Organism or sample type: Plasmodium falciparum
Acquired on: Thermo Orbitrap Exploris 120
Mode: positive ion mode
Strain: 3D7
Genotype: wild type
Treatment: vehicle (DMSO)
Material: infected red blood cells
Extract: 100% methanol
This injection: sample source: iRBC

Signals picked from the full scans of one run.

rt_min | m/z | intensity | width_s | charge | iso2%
18.73 | 112.087 | 1.8e6 | 31 | - | -
18.73 | 89.071 | 7.2e5 | 10 | - | -
18.76 | 227.169 | 4.0e5 | 14 | - | -
18.78 | 72.044 | 2.7e5 | 40 | - | -
18.81 | 88.076 | 1.2e6 | 57 | - | -
18.81 | 166.089 | 6.2e5 | 46 | - | -
18.82 | 817.707 | 8.2e5 | 112 | 1 | -
18.84 | 227.168 | 4.7e5 | 23 | - | -
18.84 | 842.719 | 4.3e5 | 77 | - | -
18.84 | 340.246 | 2.9e5 | 19 | - | -
18.91 | 679.481 | 3.1e5 | 13 | - | -
18.99 | 115.123 | 5.3e5 | 12 | - | -
19.00 | 87.625 | 3.8e5 | 21 | - | -
19.03 | 151.032 | 1.2e6 | 13 | 1 | -
19.07 | 640.588 | 2.6e5 | 36 | - | -
19.08 | 679.473 | 4.1e5 | 36 | - | -
19.32 | 340.246 | 3.9e5 | 34 | - | -
19.36 | 88.076 | 1.1e6 | 5 | - | -
19.36 | 87.625 | 2.5e5 | 34 | - | -
19.40 | 227.168 | 3.8e5 | 35 | - | -
19.51 | 88.076 | 1.2e6 | 8 | - | -
19.51 | 844.735 | 2.6e5 | 58 | - | -
19.59 | 146.980 | 1.5e6 | 26 | - | -
19.63 | 227.169 | 3.8e5 | 38 | - | -
19.78 | 679.473 | 4.7e5 | 18 | - | -
19.78 | 227.168 | 4.7e5 | 23 | - | -
19.78 | 340.246 | 4.7e5 | 49 | - | -
19.81 | 88.076 | 1.0e6 | 6 | - | -
19.81 | 453.364 | 9.6e5 | 29 | - | -
19.84 | 679.542 | 4.2e5 | 22 | - | -
19.91 | 227.168 | 4.0e5 | 17 | - | -
19.94 | 90.091 | 1.7e6 | 9 | - | -
19.94 | 453.364 | 7.4e5 | 4 | - | -
19.94 | 679.550 | 4.9e5 | 49 | - | -
20.00 | 679.549 | 4.8e5 | 23 | - | -
20.00 | 340.273 | 4.1e5 | 92 | 2 | -
20.04 | 168.069 | 2.6e5 | 4 | - | -
20.06 | 762.596 | 4.3e5 | 37 | - | -
20.07 | 75.613 | 1.4e6 | 31 | - | -
20.13 | 162.149 | 1.5e6 | 38 | - | -
